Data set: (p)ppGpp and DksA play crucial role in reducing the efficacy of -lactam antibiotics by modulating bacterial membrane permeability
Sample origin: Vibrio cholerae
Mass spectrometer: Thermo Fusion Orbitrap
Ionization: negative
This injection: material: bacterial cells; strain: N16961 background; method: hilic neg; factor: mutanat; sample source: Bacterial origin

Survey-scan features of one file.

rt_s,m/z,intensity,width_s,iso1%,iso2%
271,702.3602,7.0e3,37,-,-
271,226.0123,6.7e3,7,-,-
271,187.9910,6.6e3,7,-,-
271,227.9607,6.4e3,7,-,-
271,178.0370,6.2e3,64,-,-
271,598.4775,5.6e3,25,-,-
271,169.8771,4.8e3,16,-,-
271,240.9523,4.7e3,25,-,-
273,196.0727,2.1e4,14,-,-
273,262.0489,1.4e4,35,-,-
273,173.0818,1.4e4,18,-,-
273,203.9649,1.2e4,9,-,-
273,706.3545,1.2e4,35,-,-
273,616.4480,1.0e4,39,-,-
273,632.4221,1.0e4,39,-,-
273,240.0015,7.1e3,28,-,-
273,628.4278,6.2e3,35,-,-
273,676.4046,5.8e3,18,-,-
273,127.0147,5.6e3,105,-,-
273,453.2285,5.3e3,19,-,-
273,388.6641,5.0e3,9,-,-
273,182.0571,5.0e3,19,-,-
273,185.0567,4.8e3,9,-,-
273,161.8423,4.8e3,43,-,-
274,147.0450,2.1e4,37,-,-
274,556.4921,1.7e4,41,-,-
274,392.6527,1.5e4,44,-,-
274,248.0332,1.5e4,35,-,-
274,692.3781,1.1e4,37,-,-
274,217.1194,1.1e4,23,-,-
274,990.1061,9.7e3,28,-,-
274,674.4068,7.6e3,30,-,-
274,276.8641,6.8e3,27,-,-
274,524.5444,5.9e3,32,-,-
274,487.6643,5.0e3,32,-,-
276,204.0199,2.3e4,35,-,-
276,115.9205,7.2e3,73,-,-
276,222.0304,6.9e3,30,-,-
276,710.3496,5.6e3,30,-,-
276,264.0339,5.6e3,9,-,-
276,280.8118,5.5e3,27,-,-
276,780.2875,5.4e3,34,-,-
276,198.0748,4.9e3,18,-,-
278,283.0783,2.7e4,34,-,-
278,214.0487,2.3e4,37,-,-
278,238.0044,1.9e4,35,-,-
278,220.0827,1.3e4,35,-,-
278,212.0905,6.8e3,25,-,-
278,213.1496,5.4e3,7,-,-
278,237.0149,5.0e3,7,-,-
280,467.9235,2.3e4,21,-,-
280,203.1037,1.7e4,16,-,-
280,503.8824,1.3e4,27,-,-
280,551.1053,9.0e3,9,-,-
280,507.8770,7.4e3,27,-,-
282,135.0297,3.0e4,41,-,-
282,513.1496,2.4e4,11,21,-
282,366.0460,2.2e4,28,-,-
282,345.0802,1.5e4,18,-,-
282,429.9497,1.3e4,14,-,-
282,244.1304,1.1e4,12,-,-
282,431.9469,1.0e4,25,-,-
282,280.1040,8.8e3,41,-,-
282,689.7215,8.2e3,14,-,-
282,451.9494,8.2e3,9,-,-
282,439.9785,6.9e3,23,-,-
282,158.1266,6.7e3,199,-,-
282,675.7444,6.4e3,11,-,-
282,414.0882,6.4e3,9,-,-
282,395.9881,6.0e3,11,-,-
282,613.7915,4.7e3,7,-,-
283,356.0172,4.0e4,27,9,42
283,391.9939,3.1e4,27,-,-
283,228.0644,2.5e4,35,-,-
283,465.9264,2.0e4,28,-,-
283,393.9910,1.9e4,32,-,-
283,159.0662,1.3e4,14,-,-
283,469.9209,1.0e4,25,-,-
283,541.8562,9.6e3,16,-,-
283,357.0012,8.9e3,9,-,-
283,242.0519,8.5e3,25,-,-
283,412.0911,8.1e3,16,-,-
283,171.0299,7.9e3,14,-,-
283,206.0170,7.8e3,30,-,-
283,539.8588,7.4e3,14,-,-
283,340.0432,7.1e3,25,-,-
283,691.7182,6.6e3,11,-,-
283,615.7891,6.6e3,14,-,-
283,688.4924,6.3e3,16,-,-
283,617.7861,6.2e3,21,-,-
283,543.8537,5.9e3,9,-,-
283,165.0224,5.7e3,92,-,-
283,93.0092,5.6e3,50,-,-
285,149.0454,2.2e4,28,-,-
285,505.8796,1.6e4,14,-,-
285,252.9889,7.4e3,25,-,-
285,466.7212,6.6e3,23,-,-
285,123.0280,5.8e3,18,-,-
285,213.0172,5.6e3,39,-,-
285,525.8824,5.5e3,14,-,-
